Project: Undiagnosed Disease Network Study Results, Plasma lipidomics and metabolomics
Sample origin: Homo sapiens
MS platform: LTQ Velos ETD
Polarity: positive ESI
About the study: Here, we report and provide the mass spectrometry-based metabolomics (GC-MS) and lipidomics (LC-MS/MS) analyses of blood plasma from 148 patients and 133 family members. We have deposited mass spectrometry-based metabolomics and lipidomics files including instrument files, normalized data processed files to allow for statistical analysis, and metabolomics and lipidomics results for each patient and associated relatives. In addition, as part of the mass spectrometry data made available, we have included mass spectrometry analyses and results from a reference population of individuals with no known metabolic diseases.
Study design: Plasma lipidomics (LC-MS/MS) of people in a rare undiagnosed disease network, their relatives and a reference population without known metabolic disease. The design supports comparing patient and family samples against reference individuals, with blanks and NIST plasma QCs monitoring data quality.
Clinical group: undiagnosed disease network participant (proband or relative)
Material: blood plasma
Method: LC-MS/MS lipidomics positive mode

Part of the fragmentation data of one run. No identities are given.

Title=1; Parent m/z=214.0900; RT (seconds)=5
81.0441 4
124.1596 7
126.0944 4
149.0135 35
151.0832 5
155.0763 7
156.8912 25
169.0967 23
172.1054 10
181.8377 11
186.1427 3
191.0071 7
196.1325 100
197.2031 52
END

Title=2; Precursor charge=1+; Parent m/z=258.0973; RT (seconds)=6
86.0227 6
113.1221 9
122.9270 7
138.0117 12
140.1203 4
143.1791 4
168.1853 6
171.1219 8
172.9206 33
182.0109 8
197.0994 5
199.8592 29
201.0825 11
205.1482 6
211.2150 7
213.1811 11
216.0773 7
223.2007 43
226.1065 4
228.2381 4
230.2370 6
231.1183 15
240.2257 40
241.2570 100
END

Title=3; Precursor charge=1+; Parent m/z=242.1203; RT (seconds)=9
109.0960 6
112.9840 3
127.0774 8
131.1743 8
137.0164 4
145.0220 6
152.9268 7
156.0112 5
163.1748 11
172.0680 6
201.0801 20
205.1318 14
211.0384 14
213.2716 6
223.1999 28
224.2092 100
225.2630 49
END

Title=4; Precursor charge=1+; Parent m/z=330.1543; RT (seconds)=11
128.9567 25
138.0245 8
139.1661 9
154.0392 12
164.9207 17
172.1206 10
173.8870 22
186.1089 100
211.0466 53
233.1167 7
238.3021 7
245.0103 21
248.0523 53
249.0406 15
250.8190 10
253.1110 8
255.0785 10
258.0871 30
266.9699 8
270.1024 18
271.0279 8
272.2119 10
272.8806 22
286.1190 33
293.2209 11
312.3007 82
313.2232 39
321.8049 14
END

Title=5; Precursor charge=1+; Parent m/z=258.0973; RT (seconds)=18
71.0001 17
81.1126 5
84.0893 31
104.1092 5
105.0989 10
106.0071 12
152.1800 42
168.0083 36
171.0356 63
186.1749 47
192.0944 9
197.1191 13
198.1793 26
199.2547 8
202.1809 14
216.0647 23
216.9081 26
218.1457 19
219.1105 23
226.0412 20
239.1395 34
240.1848 34
241.0815 100
242.0262 34
END

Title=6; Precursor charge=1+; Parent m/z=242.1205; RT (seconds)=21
81.0231 21
116.1565 4
127.0947 6
133.0391 14
138.1757 5
144.0853 5
149.0198 8
154.0964 16
157.1559 4
164.8851 3
168.1247 9
174.1489 29
182.1420 100
185.0378 6
196.1563 25
198.1408 9
200.1862 46
201.0339 6
205.1817 22
215.9603 4
219.1149 19
224.1815 100
225.0327 41
END

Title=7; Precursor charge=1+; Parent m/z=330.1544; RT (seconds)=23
128.9989 35
138.0894 18
145.0959 43
164.9352 10
177.0278 13
186.0547 100
187.0952 10
195.1593 13
205.1910 14
211.2318 19
218.9943 11
244.8264 52
247.9014 47
249.0505 17
251.0437 15
252.1835 22
254.1473 13
256.1279 23
269.0229 12
270.0925 23
272.1608 24
273.2728 29
287.0356 27
288.9719 23
300.1486 13
301.3531 10
311.3836 85
313.2386 100
END

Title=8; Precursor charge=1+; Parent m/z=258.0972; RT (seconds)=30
111.1235 3
137.1139 30
146.0344 6
161.1056 9
170.0895 5
181.1583 7
186.0409 28
196.2438 17
198.0932 42
199.9876 16
201.1717 16
208.0813 5
212.0626 10
214.2304 23
215.1609 15
217.0314 39
226.2618 13
230.1768 9
238.7739 18
240.1558 100
240.9959 89
END

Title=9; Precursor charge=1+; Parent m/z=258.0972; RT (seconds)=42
100.9378 5
108.0947 3
120.0791 2
123.1020 5
172.9190 4
176.1386 4
183.1364 5
197.9483 10
200.0100 1
209.8248 5
212.1499 14
215.0172 16
216.0373 16
216.8646 16
217.9330 5
220.0525 3
222.0782 22
225.2477 10
228.1649 6
230.1220 9
230.8917 4
235.1095 14
241.1683 46
258.0973 100
END

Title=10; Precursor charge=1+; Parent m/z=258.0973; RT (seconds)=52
83.0114 17
104.1346 8
107.0909 17
111.1178 11
123.0302 15
127.9025 24
159.1918 40
165.0415 4
167.1171 9
172.9231 15
174.0624 6
175.1847 15
177.1672 34
197.2356 9
198.9899 26
200.1127 29
212.2599 17
215.0511 23
217.0004 70
217.7867 8
226.0839 13
239.2865 64
241.2012 100
248.0209 11
END

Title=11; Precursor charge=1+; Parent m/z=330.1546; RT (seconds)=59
125.0210 10
129.0218 10
138.1259 11
185.1720 17
186.1498 68
187.1310 33
201.0393 17
204.1949 12
210.9686 28
214.2578 11
225.0271 15
244.7638 34
248.0924 44
248.8802 10
254.0232 12
255.2704 21
258.0464 16
269.2865 14
270.1693 39
270.7827 13
272.2693 28
284.2364 13
285.2667 16
286.0063 29
289.0497 28
295.3303 13
311.6961 63
313.2809 100
END

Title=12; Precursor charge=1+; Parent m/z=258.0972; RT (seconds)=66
97.1187 13
117.0245 23
121.0559 16
130.0888 9
134.0479 12
141.0961 14
143.1398 10
171.0034 18
176.0511 8
181.1743 10
183.1311 8
186.0695 65
192.2333 7
197.9857 12
201.0746 20
212.0837 7
212.9270 11
214.1119 33
215.0774 26
216.0724 50
217.0174 40
230.7598 5
239.9299 75
241.1816 100
256.0164 24
END

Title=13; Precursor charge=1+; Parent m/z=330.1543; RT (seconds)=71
97.1097 11
145.1008 9
186.0883 100
187.2080 25
202.0989 8
210.8649 19
213.0935 11
215.1786 11
219.2656 13
245.0172 23
246.0993 11
247.0069 15
248.0313 72
249.0233 25
251.0766 33
252.8873 23
253.8666 11
257.9846 13
266.9919 14
270.2234 33
270.9622 21
272.1721 21
295.0942 11
301.2246 16
302.2216 9
312.2591 78
313.1678 57
314.6679 9
END

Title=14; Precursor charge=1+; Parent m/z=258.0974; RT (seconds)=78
98.8590 9
107.0676 36
112.1136 10
115.1231 16
119.0148 6
126.0649 8
133.9844 8
138.1443 12
146.1170 5
169.1173 11
173.0675 8
176.0930 5
197.1902 6
198.1790 16
199.0387 12
200.0298 18
200.8679 6
212.2102 7
213.2383 17
214.0302 9
216.9927 100
218.0240 7
228.0663 11
230.0640 12
234.9033 24
240.1348 71
241.1500 77
249.7700 18
END

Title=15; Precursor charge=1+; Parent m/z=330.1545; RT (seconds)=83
73.0558 9
144.9530 15
165.0695 21
166.9910 21
175.0418 24
181.0646 13
186.1184 100
211.0278 22
215.2148 12
237.2360 9
238.2307 12
244.0533 17
245.1243 18
248.1101 55
251.8231 11
252.9843 8
254.1482 13
258.2091 18
266.1076 14
270.2614 10
270.9268 9
272.1060 36
288.0964 20
289.0081 20
295.2607 15
309.2902 8
312.1215 69
313.0987 36
END

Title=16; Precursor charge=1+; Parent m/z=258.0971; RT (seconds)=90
80.9508 1
102.0149 4
112.1051 2
128.8862 7
156.2035 6
164.9258 4
170.2038 3
180.2211 3
186.1478 19
187.1734 3
198.1313 9
199.1913 10
200.1931 11
210.0199 10
213.1004 22
216.9783 15
223.1517 4
226.0009 3
240.2649 21
241.1620 28
258.0997 100
END

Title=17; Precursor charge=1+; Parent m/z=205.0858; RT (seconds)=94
109.0540 7
145.1245 19
147.0596 22
149.0733 100
163.1060 8
164.0117 24
177.0550 5
187.1550 18
189.0363 4
END

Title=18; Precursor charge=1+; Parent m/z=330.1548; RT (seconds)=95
145.0859 38
177.1768 12
186.0953 52
203.1615 17
206.2405 11
244.9648 10
246.0899 8
247.9371 42
248.9385 52
253.0845 25
253.9790 10
255.1770 9
257.0902 9
258.1892 12
259.2500 14
260.9174 18
270.0148 29
271.9030 53
272.8555 17
286.0873 25
287.1274 21
288.1295 11
288.8166 14
295.2292 8
301.1904 8
311.3349 86
312.2182 87
313.2003 100
END

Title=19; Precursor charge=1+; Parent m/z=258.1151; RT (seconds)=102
104.1294 21
147.1327 24
152.9294 15
161.0775 28
164.9944 5
186.1336 71
195.0089 9
198.1447 47
199.0130 11
215.1218 13
216.0536 56
216.8660 39
217.9032 10
222.1972 9
226.1115 7
239.1414 16
240.1158 50
241.2396 100
241.9449 22
249.1058 24
END

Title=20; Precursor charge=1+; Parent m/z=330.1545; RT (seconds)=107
79.0184 14
164.8808 15
180.1007 15
186.0521 72
187.1573 14
191.9902 36
207.2279 18
211.0501 28
213.2549 24
217.1789 30
229.2142 15
245.0159 36
247.2354 20
248.0317 24
248.9424 19
252.2094 30
254.0181 46
258.0083 21
270.0053 42
271.0487 25
285.1729 27
286.0668 38
289.0185 26
293.9648 17
295.1803 34
311.1979 82
312.1979 100
313.1739 43
END

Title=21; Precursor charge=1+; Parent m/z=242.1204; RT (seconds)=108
81.0611 6
125.1581 6
129.0609 3
133.1447 8
155.1700 17
169.1731 16
182.1391 100
183.0544 28
185.1266 5
196.2117 39
197.0981 11
198.9188 34
200.0085 26
201.1881 17
205.8358 15
206.8031 6
213.1040 10
224.1632 82
END

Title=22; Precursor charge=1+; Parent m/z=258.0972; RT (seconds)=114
143.1087 7
147.0963 9
165.1343 24
168.2113 6
170.0231 20
176.1960 15
186.0073 42
189.0294 7
190.0505 13
198.1009 17
200.0881 7
205.2602 4
214.1136 27
217.0384 39
222.1315 10
226.1048 13
239.9994 86
241.1802 100
END

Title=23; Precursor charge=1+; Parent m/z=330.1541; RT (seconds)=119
122.0591 18
165.0452 16
185.1078 17
186.1677 85
201.2338 16
211.2676 22
237.2712 14
244.8583 62
247.9581 22
248.9046 28
252.0393 32
253.1593 21
255.1022 54
255.9993 21
267.2636 12
268.2179 29
269.2073 13
272.1390 26
272.9503 16
283.2623 14
285.1047 20
288.0825 25
288.8325 19
300.3670 34
301.0880 16
309.7164 17
312.1729 86
313.0754 100
END

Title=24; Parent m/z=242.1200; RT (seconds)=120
81.0660 9
117.1347 26
156.9982 8
168.2178 18
169.0782 23
179.1787 31
181.1484 26
182.0769 69
186.0381 19
196.1994 12
197.2467 10
199.1515 14
200.1215 26
200.9572 23
206.0502 10
214.0260 6
216.0709 5
223.0876 12
224.1641 100
225.2271 48
225.9523 21
230.2312 6
END

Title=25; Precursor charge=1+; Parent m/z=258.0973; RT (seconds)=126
99.9690 8
133.1176 14
135.1655 14
136.1631 5
152.1779 4
155.9386 4
160.1662 3
167.9897 7
172.1804 12
175.2143 12
183.1446 4
185.2031 9
189.0108 4
197.1882 3
198.0018 14
199.0036 13
200.0220 9
202.1335 8
214.1526 7
216.9790 25
228.1100 15
240.1694 21
241.1325 100
END

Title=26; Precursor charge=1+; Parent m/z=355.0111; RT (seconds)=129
125.1340 4
129.0499 3
161.1625 6
229.1697 3
235.0893 5
238.9377 7
245.2047 11
247.1439 17
249.9570 4
255.1276 4
257.2216 4
265.0446 5
267.0466 14
272.8997 6
279.2359 4
282.3045 6
291.1382 7
293.0410 47
294.1054 6
295.0014 55
297.0488 4
299.2233 10
309.0304 97
311.1017 20
313.0378 4
336.3612 7
337.0918 100
345.8878 4
END

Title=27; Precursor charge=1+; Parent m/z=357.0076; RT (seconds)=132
169.1595 4
170.0796 5
191.1674 5
227.1682 9
236.9526 5
245.2561 8
247.1919 8
257.2019 8
258.9529 4
265.2189 8
282.2971 4
291.2887 7
294.9783 26
296.0308 15
296.9731 47
298.1822 7
299.0687 12
310.2653 11
310.9430 77
312.0025 11
313.0074 24
315.2056 14
321.0182 13
324.7387 14
338.3504 14
339.0464 100
339.9745 23
349.1377 7
END

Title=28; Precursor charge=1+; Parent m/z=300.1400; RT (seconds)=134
106.1071 11
168.1490 21
212.0854 7
241.2610 9
242.1674 9
254.0124 14
256.1736 8
264.1330 4
268.1368 7
270.0525 6
271.2681 6
272.1613 7
282.1816 66
283.1159 100
285.0328 6
END

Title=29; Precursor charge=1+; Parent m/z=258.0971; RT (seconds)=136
81.0690 10
112.0512 34
117.1257 49
121.1081 4
156.0883 6
164.0935 9
167.1042 9
173.0808 5
186.1547 15
187.1270 13
187.9856 5
196.0483 7
197.1597 9
198.1262 15
199.1472 25
202.0226 4
211.2397 37
212.0769 8
213.0233 11
216.1932 20
217.0207 14
222.0972 12
226.2646 22
229.9363 38
239.2635 38
240.1403 100
241.2064 93
END

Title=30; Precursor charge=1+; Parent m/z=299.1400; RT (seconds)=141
58.9759 5
143.1697 5
199.0904 34
215.1216 5
217.0818 6
223.1522 5
225.0736 12
226.1835 6
227.1792 5
235.1535 8
237.2136 7
238.1472 7
239.1502 31
240.1809 10
241.1498 7
253.1686 25
254.1334 7
255.1078 15
257.1600 5
264.1939 8
267.1757 10
271.2047 46
280.2407 22
281.1062 100
282.0591 18
284.0579 7
END

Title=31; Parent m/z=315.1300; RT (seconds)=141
174.0910 1
215.1179 1
223.0865 4
225.1023 1
227.1176 5
237.1022 1
239.0812 1
241.0968 2
242.1045 1
243.1126 1
252.1018 1
253.1333 1
254.1045 3
255.1125 18
265.0969 3
269.1282 9
270.1120 2
273.1231 3
274.1074 1
282.0991 1
283.1074 1
285.0869 6
287.1387 11
297.1231 10
298.1067 1
299.1025 4
300.1100 15
315.1333 100
END

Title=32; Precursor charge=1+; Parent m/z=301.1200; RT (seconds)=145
241.0969 13
255.1124 100
283.1073 23
END

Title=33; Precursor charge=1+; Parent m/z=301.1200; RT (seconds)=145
255.0955 48
257.0961 37
283.0758 100
END

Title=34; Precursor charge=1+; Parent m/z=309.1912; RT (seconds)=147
166.0960 100
175.1751 5
207.0718 3
249.0827 6
251.0435 7
277.2542 11
291.1003 14
END

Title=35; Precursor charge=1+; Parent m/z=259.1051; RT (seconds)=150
71.9351 3
81.0737 5
127.0082 4
128.0386 7
133.1264 7
141.1790 9
152.0085 7
157.2015 6
169.1693 5
173.0997 6
176.1064 9
177.1053 16
179.2263 4
185.0565 5
186.0667 3
190.0917 5
199.1739 18
200.1789 5
211.0052 10
214.2066 4
215.2452 6
217.0183 5
217.8322 5
227.2053 12
229.1626 15
240.2269 12
241.1744 100
242.0436 16
END

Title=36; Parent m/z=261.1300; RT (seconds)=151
133.0357 5
138.1125 3
144.0580 4
147.0846 2
154.9850 2
161.1904 2
162.0942 2
171.2059 1
173.0356 1
174.1818 2
177.1746 4
178.1789 2
179.0251 14
179.8940 1
187.1714 3
197.0222 2
201.2039 28
202.1001 2
202.9666 5
204.2151 3
205.0535 3
215.1961 15
217.1148 8
229.1151 8
233.1425 4
243.1412 34
244.2108 4
261.1331 100
END

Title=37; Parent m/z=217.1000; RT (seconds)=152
90.0932 4
95.0295 4
114.0869 4
116.0881 8
129.0920 3
143.1466 21
145.1677 3
155.0877 66
157.0365 9
158.1109 3
164.1693 4
171.0196 6
173.1456 62
174.0978 3
176.0534 22
198.1099 16
199.2144 100
END

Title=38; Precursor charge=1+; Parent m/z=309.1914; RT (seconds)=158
128.9533 100
144.9269 48
144.9847 74
163.0726 33
228.1520 31
251.0883 39
253.7816 33
303.9316 32
END

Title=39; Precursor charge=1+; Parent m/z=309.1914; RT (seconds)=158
129.0760 3
144.9675 7
207.2164 4
211.2318 3
227.0389 100
249.1572 14
250.1771 16
251.1740 13
265.2773 6
277.3315 10
291.0717 25
END

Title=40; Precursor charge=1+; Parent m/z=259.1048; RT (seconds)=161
135.0416 2
139.1146 1
152.1305 2
157.1073 2
170.1349 3
170.9570 4
176.0984 2
177.2155 5
186.1807 2
199.1737 6
203.0911 3
211.0977 7
213.2705 2
215.2739 2
222.8806 6
226.2549 4
227.1082 4
229.1027 5
230.1801 5
240.9905 42
259.1042 100
END

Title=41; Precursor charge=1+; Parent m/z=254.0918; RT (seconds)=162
91.0639 5
92.1040 19
104.9686 4
108.1231 58
109.1171 100
111.1199 8
133.1650 14
165.0299 11
172.0257 5
173.9922 4
177.0722 9
180.2025 6
182.9525 4
194.2215 18
195.0877 30
196.2035 7
207.0338 6
208.1452 6
210.1102 7
211.1570 7
218.0959 7
220.2156 16
221.1552 26
222.2794 76
225.0456 14
235.2181 32
236.1481 65
237.1048 18
END

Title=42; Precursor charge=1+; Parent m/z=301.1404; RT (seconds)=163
241.0980 1
245.0779 1
255.1126 7
256.1150 1
272.1470 1
283.1078 1
284.1125 1
301.1426 100
END

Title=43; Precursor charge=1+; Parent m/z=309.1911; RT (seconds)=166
100.0904 5
101.1319 5
118.8765 3
120.0761 10
123.0838 13
137.0202 5
149.9911 4
153.1814 3
174.0293 3
175.2094 24
178.1832 6
193.2019 11
195.0880 6
207.0392 4
233.2523 30
245.2714 4
247.2509 9
248.0769 6
249.1380 44
250.2530 13
251.0885 53
265.0969 4
273.1521 17
274.1826 5
277.1881 50
281.2136 10
291.0783 100
291.8465 8
END

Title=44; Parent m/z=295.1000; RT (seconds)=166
103.0127 9
194.0550 5
221.0660 10
253.0954 5
263.0764 99
295.1024 100
END

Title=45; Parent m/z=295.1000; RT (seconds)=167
123.0932 3
236.9400 3
253.2461 5
263.0476 100
277.1700 14
END

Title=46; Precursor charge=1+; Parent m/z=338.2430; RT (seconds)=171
111.9851 7
135.1284 15
137.1262 13
180.1055 9
194.0197 7
198.1118 7
216.1076 10
225.2137 7
237.2639 15
242.0611 7
250.1089 11
251.1609 8
252.8025 12
256.1699 22
257.0474 11
270.1548 12
277.3376 7
278.1324 18
279.2340 70
281.0683 8
294.1156 16
295.1400 14
306.2349 22
306.9460 7
308.2201 9
320.2427 100
321.3681 57
322.2314 9
END

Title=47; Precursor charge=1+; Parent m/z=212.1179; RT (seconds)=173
83.0748 24
119.0928 85
123.1511 14
126.1697 100
153.1779 60
154.1692 34
164.1167 22
169.1579 70
175.0639 18
180.1858 34
183.0194 29
195.2094 60
END

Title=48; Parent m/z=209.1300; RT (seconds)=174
74.0606 19
91.1065 3
108.0519 27
148.0455 5
148.9723 81
164.0908 88
167.0439 46
177.0735 31
181.0836 3
189.9885 5
191.0373 100
192.0244 32
END

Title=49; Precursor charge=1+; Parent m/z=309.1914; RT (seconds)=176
59.0011 11
101.1249 6
115.0695 6
117.0408 88
129.0425 4
135.1095 3
137.0641 4
157.1380 4
175.1366 100
176.0348 3
193.1138 28
230.0449 4
233.1211 32
248.1123 5
249.0716 14
251.1644 22
263.2193 6
265.2549 3
273.2672 10
277.2929 33
281.1557 10
290.1358 5
291.1526 65
292.0298 3
END

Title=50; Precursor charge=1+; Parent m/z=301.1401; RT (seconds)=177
171.1570 2
213.0945 1
236.9935 2
241.1881 7
242.0872 2
255.1914 11
257.1859 8
259.1867 3
260.0241 2
265.0916 2
269.2081 2
283.0739 35
284.1202 38
301.1426 100
END

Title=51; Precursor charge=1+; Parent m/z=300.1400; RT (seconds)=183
240.2577 3
283.0411 100
END
